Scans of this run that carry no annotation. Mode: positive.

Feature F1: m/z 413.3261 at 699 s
[367.1936] 100.0 | [413.3199] 47.4 | [368.1901] 18.3 | [411.2246] 15.0 | [198.1191] 14.2 | [121.0981] 13.5 | [211.0610] 13.3 | [175.9203] 12.7 | [369.1987] 12.0 | [383.1985] 12.0

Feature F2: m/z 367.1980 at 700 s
[365.1328] 100.0 | [329.2463] 67.0 | [151.0051] 52.0 | [209.0491] 48.5 | [231.0650] 45.5 | [185.0988] 41.5 | [165.0212] 39.5 | [196.9052] 39.5 | [187.0262] 36.5 | [229.0602] 36.0

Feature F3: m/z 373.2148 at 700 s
[373.2111] 100.0 | [330.2522] 7.5 | [347.9946] 6.5 | [193.1116] 6.2 | [216.0662] 6.1 | [357.1611] 6.1 | [133.1053] 6.0 | [371.2971] 6.0 | [120.9842] 5.9 | [297.2628] 5.9

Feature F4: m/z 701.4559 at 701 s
[373.2106] 100.0 | [374.2139] 13.0 | [644.0059] 10.5 | [371.1853] 8.6 | [150.9709] 7.2 | [435.1768] 7.2 | [145.1040] 6.7 | [370.2357] 6.5 | [159.1131] 5.6 | [237.0841] 5.6

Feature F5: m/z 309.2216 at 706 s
[289.2505] 100.0 | [298.1452] 90.0 | [238.1609] 77.5 | [226.9476] 76.2 | [266.1303] 73.7 | [287.0948] 71.2 | [262.9581] 68.8 | [176.9724] 61.2 | [291.2661] 61.2 | [221.0146] 56.2

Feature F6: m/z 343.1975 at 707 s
[343.1943] 100.0 | [165.0194] 7.1 | [305.2445] 6.9 | [263.0938] 6.0 | [341.2633] 5.1 | [166.0276] 5.0 | [132.9935] 4.5 | [253.0679] 4.5 | [153.0049] 4.4 | [203.1536] 4.4

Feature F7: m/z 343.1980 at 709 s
[343.1939] 100.0 | [165.0191] 10.7 | [202.0602] 7.8 | [305.2440] 7.5 | [172.0953] 7.0 | [306.2545] 7.0 | [213.1043] 6.4 | [105.0683] 6.2 | [124.0151] 6.2 | [184.0428] 6.2

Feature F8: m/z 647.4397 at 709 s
[343.1935] 100.0 | [361.2072] 35.6 | [644.0109] 31.2 | [344.1961] 26.8 | [645.0179] 17.0 | [362.2085] 10.9 | [195.0719] 6.9 | [351.2433] 6.0 | [576.1266] 5.4 | [645.1155] 5.4

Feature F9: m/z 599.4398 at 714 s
[337.2035] 100.0 | [319.1944] 48.1 | [599.4315] 11.2 | [338.2039] 11.0 | [355.2131] 10.3 | [320.1980] 7.9 | [339.2141] 3.4 | [357.2211] 3.3 | [321.2296] 3.2 | [356.2184] 2.5

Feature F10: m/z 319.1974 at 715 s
[245.2273] 100.0 | [153.1353] 64.3 | [151.1763] 58.0 | [213.1884] 57.1 | [207.1700] 53.5 | [109.1026] 52.6 | [193.1558] 52.6 | [95.0828] 51.8 | [317.2214] 50.9 | [172.0352] 50.0

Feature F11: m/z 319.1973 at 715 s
[319.1934] 100.0 | [186.9637] 31.2 | [245.2243] 29.8 | [261.1123] 28.9 | [238.7971] 28.0 | [257.1079] 26.6 | [317.1697] 26.1 | [263.2403] 25.7 | [136.9231] 25.2 | [263.1358] 24.8

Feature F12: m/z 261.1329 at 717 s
[261.1295] 100.0 | [259.1031] 8.8 | [248.1376] 8.3 | [259.2457] 7.8 | [195.0247] 7.0 | [192.0457] 6.9 | [214.0787] 6.5 | [188.9692] 6.2 | [259.2793] 6.2 | [101.9522] 5.9

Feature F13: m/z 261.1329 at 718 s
[194.9552] 100.0 | [204.9447] 98.7 | [198.1499] 93.6 | [203.1792] 88.5 | [133.1053] 70.5 | [165.0673] 66.6 | [243.2215] 61.6 | [245.2275] 51.3 | [259.2569] 51.3 | [135.0873] 50.0

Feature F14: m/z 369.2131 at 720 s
[369.2080] 100.0 | [309.2141] 27.1 | [331.2615] 8.2 | [193.0566] 7.6 | [367.2854] 6.7 | [311.2272] 6.5 | [137.0513] 6.4 | [287.9524] 6.3 | [209.0478] 6.0 | [110.9741] 5.8

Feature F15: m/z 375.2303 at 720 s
[375.2255] 100.0 | [186.9528] 4.6 | [214.0787] 4.0 | [238.1303] 3.8 | [185.0529] 3.7 | [369.2026] 3.1 | [373.2087] 3.0 | [359.2932] 2.9 | [313.2000] 2.9 | [355.3206] 2.9

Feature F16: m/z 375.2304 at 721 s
[375.2259] 100.0 | [337.2023] 8.9 | [320.1839] 8.6 | [373.2748] 8.6 | [319.1946] 8.2 | [237.1209] 7.8 | [251.1089] 7.4 | [199.0277] 7.2 | [296.2275] 7.0 | [231.0223] 6.9

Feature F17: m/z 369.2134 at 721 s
[369.2100] 100.0 | [185.1097] 17.3 | [265.1962] 17.3 | [110.9801] 16.3 | [173.0496] 16.1 | [261.1219] 14.6 | [145.0297] 14.1 | [275.1963] 13.7 | [327.2314] 13.7 | [302.2002] 13.5

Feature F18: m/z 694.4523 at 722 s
[694.4496] 100.0 | [692.4698] 20.0 | [552.2045] 13.6 | [144.0750] 13.0 | [158.9600] 12.0 | [387.2452] 11.5 | [400.1535] 11.5 | [463.8658] 11.3 | [325.2068] 10.9 | [635.6977] 10.2

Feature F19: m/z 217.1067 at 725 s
[217.1048] 100.0 | [107.0832] 8.1 | [109.0985] 7.6 | [215.1400] 7.4 | [174.9029] 7.1 | [212.1380] 5.8 | [213.0837] 5.6 | [202.0065] 5.5 | [176.9725] 5.0 | [185.0502] 5.0

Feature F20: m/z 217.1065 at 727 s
[217.1039] 100.0 | [108.0864] 11.5 | [206.1402] 10.3 | [181.0570] 10.0 | [155.0673] 9.8 | [176.1157] 9.6 | [132.8896] 9.5 | [181.1079] 9.3 | [175.0845] 8.4 | [166.9519] 7.4

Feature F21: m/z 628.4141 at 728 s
[628.4075] 100.0 | [625.9045] 7.7 | [625.4009] 4.9 | [163.1068] 3.9 | [342.2603] 3.7 | [626.4249] 3.7 | [288.9257] 3.6 | [373.8478] 3.3 | [543.7675] 3.3 | [463.8314] 3.1

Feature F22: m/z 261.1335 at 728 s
[261.1304] 100.0 | [239.1293] 8.4 | [203.1394] 7.7 | [258.2771] 6.9 | [133.1076] 5.7

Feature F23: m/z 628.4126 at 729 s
[628.4072] 100.0 | [111.1158] 6.4 | [341.2449] 6.2 | [574.5656] 5.4 | [267.2061] 5.4 | [378.2203] 5.3 | [301.1424] 5.0 | [306.2127] 5.0 | [313.1963] 5.0 | [624.0103] 4.9

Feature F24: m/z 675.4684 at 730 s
[675.4622] 100.0 | [673.9395] 15.4 | [538.8362] 12.7 | [528.8261] 11.7 | [606.3688] 11.7 | [255.0632] 10.9 | [605.9083] 10.9 | [606.8884] 10.5 | [353.2901] 10.3 | [604.9093] 10.3

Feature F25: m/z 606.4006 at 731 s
[606.3930] 100.0 | [604.4136] 7.0 | [604.3802] 5.8 | [357.2928] 3.4 | [358.8069] 3.2 | [378.3365] 3.2 | [604.0993] 3.2 | [437.2094] 2.8 | [391.1754] 2.7 | [508.3513] 2.7

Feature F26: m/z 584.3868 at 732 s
[584.3820] 100.0 | [310.9288] 7.6 | [522.3065] 6.3 | [582.3430] 5.9 | [289.1660] 5.1 | [581.7869] 3.9 | [124.9388] 3.9 | [520.3798] 3.7 | [279.2455] 3.6 | [561.8852] 3.6

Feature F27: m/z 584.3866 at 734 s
[584.3781] 100.0 | [582.4012] 5.1 | [226.9656] 4.6 | [490.8212] 4.0 | [581.3643] 3.9 | [521.2925] 3.4 | [266.9328] 3.2 | [447.9102] 3.2 | [468.1015] 3.2 | [557.9948] 3.2

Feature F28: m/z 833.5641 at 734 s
[833.5591] 100.0 | [523.0934] 13.2 | [565.5233] 10.9 | [353.2527] 10.5 | [617.5838] 9.9 | [135.0016] 9.6 | [340.0180] 9.4 | [749.8123] 9.2 | [491.9197] 9.0 | [522.3381] 9.0

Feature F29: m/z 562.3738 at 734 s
[562.3687] 100.0 | [560.3743] 9.6 | [559.3900] 6.2 | [177.1021] 6.0 | [263.1421] 4.9 | [195.0052] 4.7 | [538.2312] 4.5 | [243.1468] 4.4 | [408.9113] 4.1 | [493.8770] 4.0

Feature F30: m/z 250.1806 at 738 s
[196.1435] 100.0 | [153.1009] 98.5 | [234.1119] 89.5 | [235.1606] 82.1 | [162.9010] 59.7 | [220.0335] 35.8

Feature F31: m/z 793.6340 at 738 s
[408.3081] 100.0 | [250.1780] 64.2 | [221.1742] 32.1 | [266.1721] 27.7 | [409.3103] 22.2 | [236.1627] 10.2 | [222.1798] 9.3 | [406.2933] 8.9 | [362.3034] 8.8 | [251.1802] 8.2

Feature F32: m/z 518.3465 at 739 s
[518.3395] 100.0 | [516.3926] 10.2 | [515.3889] 6.2 | [515.3448] 5.2 | [476.3313] 3.7 | [221.1744] 3.5 | [516.8428] 3.1 | [276.1429] 3.1 | [505.1389] 3.1 | [439.3549] 3.0

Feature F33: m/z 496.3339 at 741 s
[496.3291] 100.0 | [494.5649] 32.3 | [197.0783] 4.6 | [122.1054] 4.4 | [283.2671] 4.1 | [243.1220] 3.9 | [228.1093] 3.8 | [242.2848] 3.8 | [373.7323] 3.8 | [427.3161] 3.7

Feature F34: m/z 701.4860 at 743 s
[701.4800] 100.0 | [660.2917] 11.0 | [365.3010] 10.9 | [223.1411] 9.3 | [313.3019] 8.9 | [641.3701] 8.8 | [215.1486] 8.1 | [564.7900] 8.1 | [641.4256] 8.0 | [644.0035] 8.0

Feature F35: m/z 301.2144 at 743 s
[301.2109] 100.0 | [258.2481] 21.1 | [200.0678] 13.2 | [275.2292] 12.7 | [257.2566] 12.1 | [187.0833] 11.8 | [277.2568] 11.2 | [239.2278] 11.1 | [109.1005] 10.9 | [187.1487] 10.7

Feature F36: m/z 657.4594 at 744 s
[657.4510] 100.0 | [331.2061] 3.0 | [655.3460] 3.0 | [280.1373] 2.7 | [518.8462] 2.7 | [414.3015] 2.6 | [296.1691] 2.5 | [437.1842] 2.5 | [178.9902] 2.5 | [365.3160] 2.5

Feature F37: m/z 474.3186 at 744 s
[474.3146] 100.0 | [135.0016] 8.3 | [472.3379] 7.1 | [463.3128] 6.1 | [206.1533] 5.5 | [270.9832] 5.2 | [235.1818] 5.1 | [243.9450] 4.8 | [220.1722] 4.8 | [221.1843] 4.5

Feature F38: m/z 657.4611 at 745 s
[657.4521] 100.0 | [318.1218] 12.9 | [270.9702] 10.9 | [286.2326] 10.6 | [355.1893] 10.3 | [312.1617] 10.0 | [610.0746] 10.0 | [394.1528] 9.5 | [249.1637] 8.7 | [271.1078] 8.5

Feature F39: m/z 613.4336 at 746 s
[613.4254] 100.0 | [610.3480] 6.0 | [593.3645] 4.2 | [226.9493] 4.1 | [158.9625] 3.3 | [232.1095] 3.2 | [488.7645] 3.1 | [354.2260] 3.0 | [471.2416] 3.0 | [540.0104] 3.0

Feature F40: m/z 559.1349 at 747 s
[559.1290] 100.0 | [173.0768] 20.9 | [218.9604] 11.4 | [557.3598] 11.3 | [368.1404] 11.1 | [285.9298] 9.5 | [233.0657] 9.0 | [433.7957] 8.9 | [175.0898] 8.4 | [184.8878] 8.1

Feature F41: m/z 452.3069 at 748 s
[452.3041] 100.0 | [450.2807] 10.0 | [328.2285] 9.7 | [199.0193] 9.4 | [176.0787] 8.5 | [300.8145] 8.0 | [308.3371] 7.9 | [295.8338] 7.8 | [237.1700] 7.3 | [432.2260] 7.3

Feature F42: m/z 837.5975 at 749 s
[837.5856] 100.0 | [217.1177] 6.4 | [754.5939] 5.6 | [601.2781] 5.4 | [364.2898] 5.3 | [652.5791] 5.1 | [218.9161] 5.0 | [785.3797] 5.0 | [334.8889] 4.9 | [833.6689] 4.8

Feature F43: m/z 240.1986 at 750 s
[240.1961] 100.0 | [181.1575] 21.2 | [105.0764] 14.6 | [222.1849] 11.1 | [209.0247] 10.3 | [155.0029] 9.7 | [190.0376] 9.5 | [102.9332] 7.3 | [227.0346] 6.5 | [221.1893] 6.1

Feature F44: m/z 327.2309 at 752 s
[327.2267] 100.0 | [266.2584] 13.9 | [248.2467] 6.7 | [108.0926] 6.6 | [139.1092] 6.5 | [121.1025] 5.9 | [214.1835] 5.5 | [182.1587] 5.0 | [284.2656] 4.1 | [204.1790] 4.0

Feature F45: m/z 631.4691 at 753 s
[327.2266] 100.0 | [629.3705] 20.6 | [137.1375] 17.4 | [629.5205] 16.4 | [452.4074] 16.2 | [248.1626] 15.7 | [328.2318] 14.7 | [150.1260] 14.4 | [174.0800] 14.4 | [276.1579] 14.2

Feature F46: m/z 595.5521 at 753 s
[595.5469] 100.0 | [577.5388] 13.1 | [313.2904] 12.3 | [95.0888] 9.9 | [155.0922] 9.9 | [578.5418] 9.9 | [254.0886] 9.8 | [208.1281] 9.5 | [593.4666] 9.5 | [313.1261] 9.2

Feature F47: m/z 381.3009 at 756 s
[381.2984] 100.0 | [339.1895] 3.4 | [189.0101] 3.4 | [359.1845] 3.1 | [105.0675] 3.0 | [295.1941] 2.9 | [340.2825] 2.9 | [364.1798] 2.7 | [379.0067] 2.7 | [130.8829] 2.7

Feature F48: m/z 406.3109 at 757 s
[406.3107] 100.0 | [327.2290] 18.5 | [404.3579] 14.6 | [174.0275] 13.1 | [357.2215] 12.4 | [151.1446] 12.3 | [267.2681] 11.9 | [403.3089] 10.1 | [254.1329] 9.9 | [192.1340] 9.8

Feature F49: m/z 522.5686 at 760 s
[520.5749] 100.0 | [381.3346] 92.7 | [135.0023] 72.6 | [120.9864] 70.6 | [394.4372] 67.4 | [320.9071] 65.3 | [162.9086] 63.2 | [478.2314] 62.1 | [270.3219] 61.1 | [327.2628] 60.0

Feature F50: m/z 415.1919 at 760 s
[415.1880] 100.0 | [116.0543] 22.4 | [172.1168] 21.0 | [118.0471] 19.1 | [227.1785] 10.8 | [117.0588] 9.8 | [104.0467] 9.4 | [128.0907] 9.3 | [142.9925] 8.2 | [179.0062] 8.2

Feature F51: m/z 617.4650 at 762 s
[617.4574] 100.0 | [540.0018] 41.4 | [476.0023] 15.4 | [477.9940] 15.0 | [558.0222] 12.6 | [413.9753] 12.3 | [173.0757] 8.7 | [270.9795] 8.7 | [335.1512] 8.2 | [226.9588] 8.1

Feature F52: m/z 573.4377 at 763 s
[573.4308] 100.0 | [213.0114] 6.3 | [371.1592] 5.4 | [553.3560] 5.3 | [554.3439] 5.2 | [453.4959] 4.9 | [267.0598] 4.7 | [200.9500] 4.5 | [428.1807] 4.5 | [336.3181] 4.0

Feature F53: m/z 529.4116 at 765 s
[529.4061] 100.0 | [226.9566] 10.3 | [254.1360] 6.6 | [144.0726] 5.8 | [188.1629] 5.8 | [276.1578] 5.4 | [173.0783] 5.2 | [383.2063] 4.9 | [487.3268] 4.9 | [227.1396] 4.8

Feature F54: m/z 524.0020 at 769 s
[207.0326] 100.0 | [480.2661] 100.0 | [381.3308] 84.4 | [257.2451] 71.1 | [252.9635] 68.7 | [166.9879] 67.5 | [270.9866] 66.3 | [270.3154] 65.1 | [522.3883] 62.7 | [480.3319] 61.4

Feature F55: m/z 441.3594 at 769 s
[441.3562] 100.0 | [425.3110] 17.2 | [135.1243] 13.2 | [266.1791] 12.7 | [327.3025] 12.5 | [179.1074] 12.0 | [401.2809] 11.8 | [185.9907] 11.6 | [180.1076] 11.1 | [403.3127] 11.1

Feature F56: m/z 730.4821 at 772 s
[730.4765] 100.0 | [597.4097] 8.3 | [728.4888] 8.0 | [270.9801] 7.8 | [667.0601] 6.0 | [363.2423] 5.8 | [359.2517] 5.5 | [699.4722] 5.1 | [232.1277] 5.0 | [226.9477] 4.9

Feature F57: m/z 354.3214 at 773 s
[331.3025] 100.0 | [313.2928] 51.3 | [332.3019] 42.5 | [349.3242] 30.1 | [314.2928] 19.9 | [149.0963] 13.9 | [338.2590] 13.5 | [117.0718] 13.3 | [333.2958] 13.0 | [99.0593] 12.8

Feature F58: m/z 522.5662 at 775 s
[522.5597] 100.0 | [455.9063] 11.6 | [381.3211] 10.9 | [184.8868] 10.3 | [270.2782] 10.2 | [200.2030] 9.0 | [284.2965] 8.9 | [428.0201] 8.7 | [226.9524] 8.3 | [250.0567] 8.3

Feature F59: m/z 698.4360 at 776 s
[664.9376] 100.0 | [664.4316] 94.3 | [665.4442] 43.8 | [665.9393] 24.4 | [608.8884] 9.6 | [666.4172] 9.4 | [426.8682] 8.2 | [97.1003] 8.0 | [670.9570] 7.8 | [694.4128] 7.8

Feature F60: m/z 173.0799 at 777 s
[173.0800] 100.0 | [148.9838] 13.2 | [141.9608] 9.6 | [171.1170] 5.1

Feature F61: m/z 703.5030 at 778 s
[703.4991] 100.0 | [643.4221] 22.9 | [700.4840] 22.2 | [665.9459] 18.9 | [150.1277] 17.1 | [639.3984] 17.1 | [174.9575] 16.9 | [430.9409] 16.6 | [475.9375] 16.6 | [546.8550] 16.4

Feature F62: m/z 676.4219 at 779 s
[642.9357] 100.0 | [642.4287] 80.7 | [643.4302] 22.5 | [200.9494] 21.3 | [643.9234] 15.2 | [495.1884] 10.9 | [359.2255] 10.6 | [466.8505] 10.0 | [674.4218] 10.0 | [620.9234] 9.7

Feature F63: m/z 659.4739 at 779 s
[659.4789] 100.0 | [657.4069] 9.4 | [315.9213] 9.3 | [657.5642] 9.3 | [637.8795] 9.0 | [286.1853] 8.6 | [620.4207] 8.6 | [337.1729] 8.3 | [569.8069] 8.1 | [622.4573] 8.1

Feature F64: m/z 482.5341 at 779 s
[482.5320] 100.0 | [226.2502] 12.6 | [184.8871] 11.5 | [240.2752] 11.3 | [200.9833] 10.5 | [254.2781] 10.3 | [258.2833] 9.6 | [310.1817] 9.4 | [407.3646] 9.4 | [416.2652] 9.4

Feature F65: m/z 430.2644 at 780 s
[358.3089] 100.0 | [430.2590] 49.4 | [226.9522] 42.8 | [359.3104] 37.9 | [360.3151] 22.4 | [107.9665] 15.1 | [311.3046] 14.1 | [362.9262] 12.3 | [242.9671] 11.1 | [158.9605] 10.9

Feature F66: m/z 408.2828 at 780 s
[336.3256] 100.0 | [319.2986] 42.1 | [270.9713] 17.3 | [301.2842] 17.2 | [372.2990] 13.9 | [408.2804] 13.7 | [337.3266] 12.7 | [125.1013] 12.2 | [320.3007] 12.0 | [110.1049] 11.6

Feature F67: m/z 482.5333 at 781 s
[482.5278] 100.0 | [480.3580] 15.7 | [169.0492] 15.5 | [442.1296] 12.8 | [254.2980] 12.6 | [444.1615] 12.2 | [447.3675] 12.2 | [181.1616] 11.4 | [389.9289] 11.2 | [107.9727] 10.8

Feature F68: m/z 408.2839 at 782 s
[336.3259] 100.0 | [319.2942] 93.5 | [337.3353] 87.1 | [370.1635] 54.8 | [265.9652] 50.8 | [207.2162] 48.4 | [216.9568] 48.4 | [270.8625] 47.6 | [226.2141] 46.8 | [211.2088] 45.9

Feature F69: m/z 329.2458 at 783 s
[329.2408] 100.0 | [327.2334] 16.1 | [286.2823] 14.8 | [261.1255] 8.9 | [268.2696] 8.6 | [193.9370] 7.1 | [308.1666] 7.1 | [176.9753] 7.0 | [135.0019] 6.3 | [242.9704] 6.0

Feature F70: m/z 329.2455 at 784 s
[329.2410] 100.0 | [261.1287] 17.7 | [215.2073] 14.8 | [268.2708] 14.8 | [96.0909] 14.4 | [304.2869] 12.1 | [327.2296] 11.9 | [271.2458] 11.7 | [285.2775] 11.0 | [314.1449] 10.6

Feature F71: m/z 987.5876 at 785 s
[987.5732] 100.0 | [985.5789] 12.7 | [164.0309] 9.7 | [703.5053] 8.9 | [212.0513] 7.8 | [373.2560] 7.8 | [925.4545] 7.4 | [576.9015] 7.0 | [479.3425] 6.9 | [429.1577] 6.7

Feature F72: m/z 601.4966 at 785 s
[601.4930] 100.0 | [266.1698] 53.2 | [598.3958] 45.8 | [599.3945] 31.1 | [598.9035] 27.4 | [598.5677] 20.0 | [599.4829] 19.4 | [397.3681] 15.1 | [109.1007] 14.4 | [200.1357] 13.6

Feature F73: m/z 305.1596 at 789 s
[305.1573] 100.0 | [135.0041] 12.1 | [201.1674] 10.9 | [285.1631] 10.1 | [291.1834] 7.6 | [303.1457] 7.4 | [303.1942] 5.4

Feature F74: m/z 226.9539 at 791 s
[158.9614] 100.0 | [184.2113] 73.5 | [183.0873] 68.8 | [90.9773] 67.0 | [211.1190] 58.5 | [128.9628] 57.5 | [114.9583] 53.7 | [142.1206] 46.2 | [186.9802] 45.3 | [142.9879] 40.6

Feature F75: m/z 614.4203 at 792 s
[614.4149] 100.0 | [265.9554] 20.4 | [120.9647] 19.1 | [164.0053] 18.9 | [329.1994] 18.3 | [273.9730] 18.1 | [226.9479] 17.3 | [418.8065] 17.1 | [329.2379] 16.8 | [612.3210] 16.5

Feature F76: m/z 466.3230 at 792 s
[466.3181] 100.0 | [226.9527] 6.3 | [243.9473] 4.1 | [155.0922] 3.4 | [405.2979] 3.1 | [447.0519] 3.0 | [266.1859] 2.8 | [329.1777] 2.7 | [135.0059] 2.6 | [314.2436] 2.6

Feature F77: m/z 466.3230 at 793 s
[466.3194] 100.0 | [464.2779] 2.8 | [385.1259] 2.5 | [158.9928] 2.4 | [317.0546] 2.3 | [169.0932] 2.2 | [215.1022] 2.2 | [221.8501] 2.2 | [382.3073] 2.1 | [423.3285] 2.1

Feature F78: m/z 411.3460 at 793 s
[411.3432] 100.0 | [371.1648] 10.5 | [309.1454] 9.2 | [160.9714] 8.6 | [287.9695] 8.1 | [242.2799] 7.8 | [343.2629] 7.5 | [175.9545] 6.8 | [135.0006] 6.5 | [216.9193] 6.4

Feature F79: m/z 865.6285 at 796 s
[865.6226] 100.0 | [360.3244] 9.6 | [357.8149] 6.9 | [361.3258] 4.9 | [524.5545] 4.8 | [526.9747] 4.7 | [526.5773] 4.3 | [863.6229] 4.2 | [233.9142] 3.9 | [465.2087] 3.5

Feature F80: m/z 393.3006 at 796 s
[393.2981] 100.0 | [149.0223] 59.0 | [150.0260] 9.0 | [338.3361] 6.2 | [167.0321] 5.9 | [226.0733] 5.3 | [132.9861] 5.1 | [279.1636] 5.1 | [350.2708] 4.2 | [389.9014] 4.1

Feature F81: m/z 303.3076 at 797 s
[303.3048] 100.0 | [288.1686] 55.0 | [135.1128] 41.7 | [167.0857] 39.2 | [301.1408] 36.7 | [236.1597] 32.5 | [238.0044] 30.0

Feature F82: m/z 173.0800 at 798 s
[173.0789] 100.0 | [145.0743] 18.5 | [139.9885] 8.2

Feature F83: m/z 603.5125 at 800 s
[603.5060] 100.0 | [324.2099] 6.1 | [601.5192] 5.9 | [199.8850] 5.7 | [333.9500] 5.5 | [601.3967] 5.4 | [362.9186] 5.3 | [237.1730] 5.2 | [601.4570] 5.2 | [534.3646] 5.0

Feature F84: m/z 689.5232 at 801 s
[689.5151] 100.0 | [216.9800] 1.7 | [128.9616] 1.6 | [242.8554] 1.6 | [352.8865] 1.5 | [158.9615] 1.5 | [297.2870] 1.5 | [270.9638] 1.4 | [353.9153] 1.4 | [383.2182] 1.4

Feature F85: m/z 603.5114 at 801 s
[603.5067] 100.0 | [601.4640] 14.0 | [601.4289] 12.8 | [227.1787] 11.5 | [270.9769] 10.7 | [135.0226] 9.9 | [601.3944] 9.9 | [132.9860] 9.7 | [150.1274] 9.1 | [241.0815] 9.1

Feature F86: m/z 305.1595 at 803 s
[305.1585] 100.0 | [297.6887] 9.7 | [285.2133] 8.5 | [303.1284] 7.7 | [258.0344] 7.3 | [163.8678] 7.1 | [303.2739] 6.5 | [169.0311] 6.4 | [171.9467] 5.0 | [260.8907] 4.6

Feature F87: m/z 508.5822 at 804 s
[508.5789] 100.0 | [226.9477] 24.5 | [255.9223] 19.3 | [467.7873] 19.3 | [505.3725] 19.3 | [354.9607] 18.7 | [135.0031] 17.8 | [441.3014] 17.2 | [313.0169] 16.6 | [405.8629] 16.6

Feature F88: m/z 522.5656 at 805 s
[522.5587] 100.0 | [271.2779] 10.6 | [270.2707] 10.0 | [272.2921] 6.6 | [405.8387] 5.8 | [242.2355] 5.6 | [486.2512] 5.1 | [452.4752] 5.0 | [482.2790] 5.0 | [270.9768] 4.8

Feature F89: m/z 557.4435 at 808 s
[557.4383] 100.0 | [135.0013] 3.2 | [555.4193] 2.9 | [162.9493] 2.6 | [150.1285] 2.6 | [554.3665] 2.6 | [139.0740] 2.5 | [266.9655] 2.5 | [158.9637] 2.4 | [268.0625] 2.4

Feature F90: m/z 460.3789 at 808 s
[460.3745] 100.0 | [457.3653] 24.1 | [226.9478] 21.4 | [129.9867] 15.2 | [301.2151] 13.6 | [457.3232] 13.6 | [158.9626] 11.5 | [421.2985] 11.0 | [428.7370] 10.8 | [162.0436] 10.6

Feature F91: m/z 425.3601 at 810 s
[425.3577] 100.0 | [135.0027] 23.6 | [184.8879] 22.2 | [270.9761] 16.1 | [360.3581] 13.7 | [226.9534] 13.0 | [288.9261] 12.3 | [403.2532] 12.3 | [269.8775] 11.0 | [217.1561] 10.8

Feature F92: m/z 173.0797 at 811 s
[173.0787] 100.0 | [159.1034] 15.5 | [139.9911] 11.5 | [132.0652] 9.7 | [143.0689] 9.5 | [150.9761] 9.3 | [134.0970] 9.1 | [135.1060] 9.1 | [160.0965] 8.1 | [130.9674] 7.9

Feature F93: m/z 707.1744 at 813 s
[707.1663] 100.0 | [576.8821] 31.5 | [437.8865] 19.3 | [135.0042] 15.5 | [703.5176] 15.5 | [447.8998] 15.0 | [173.0759] 14.5 | [150.9833] 14.0 | [239.0927] 14.0 | [405.3300] 13.7

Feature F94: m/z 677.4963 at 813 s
[677.4933] 100.0 | [135.0046] 30.3 | [200.9509] 26.0 | [472.8964] 19.9 | [674.4907] 16.6 | [404.9142] 16.3 | [540.8870] 16.3 | [345.1756] 15.1 | [174.9583] 14.7 | [270.9724] 14.7

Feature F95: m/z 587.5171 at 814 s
[250.1779] 100.0 | [251.1811] 23.5 | [587.5118] 15.1 | [252.1852] 6.8 | [243.9516] 5.0 | [544.5481] 4.5 | [316.1832] 4.0 | [549.3607] 3.7 | [107.9666] 3.5 | [180.8992] 3.4

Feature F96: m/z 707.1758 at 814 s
[707.1705] 100.0 | [226.9528] 27.1 | [120.9691] 13.6 | [216.9333] 12.7 | [336.9319] 12.3 | [622.9774] 12.1 | [573.8558] 11.9 | [642.4097] 11.9 | [437.2015] 11.2 | [655.8260] 11.2

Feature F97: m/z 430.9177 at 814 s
[226.9520] 100.0 | [429.3200] 17.9 | [317.2601] 13.2 | [217.1971] 11.9 | [162.0513] 11.5 | [260.9582] 11.5 | [223.9478] 11.3 | [198.9942] 10.3 | [161.0143] 9.5 | [344.1521] 9.5

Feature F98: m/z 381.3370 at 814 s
[381.3329] 100.0 | [226.9491] 28.6 | [310.9221] 14.5 | [127.0320] 12.8 | [243.9485] 12.4 | [298.8574] 12.4 | [340.3636] 11.3 | [196.1159] 10.4 | [140.9864] 10.2 | [160.9663] 10.0

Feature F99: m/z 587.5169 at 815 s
[250.1770] 100.0 | [587.5126] 18.6 | [251.1819] 13.2 | [135.0018] 11.5 | [150.1294] 10.9 | [143.0855] 7.1 | [226.9489] 6.9 | [377.0683] 6.9 | [129.9931] 6.5 | [252.1762] 6.4

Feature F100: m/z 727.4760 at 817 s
[685.4326] 100.0 | [727.4656] 84.1 | [687.4290] 35.0 | [686.4289] 21.7 | [422.8850] 15.4 | [144.0464] 15.1 | [528.2454] 14.9 | [216.9180] 14.2 | [381.9608] 13.8 | [250.1827] 13.0

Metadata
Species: Veillonella sp. 6127
MS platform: maXis
Material: biofilm extract
Project: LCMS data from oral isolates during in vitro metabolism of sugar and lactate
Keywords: oral bacteria
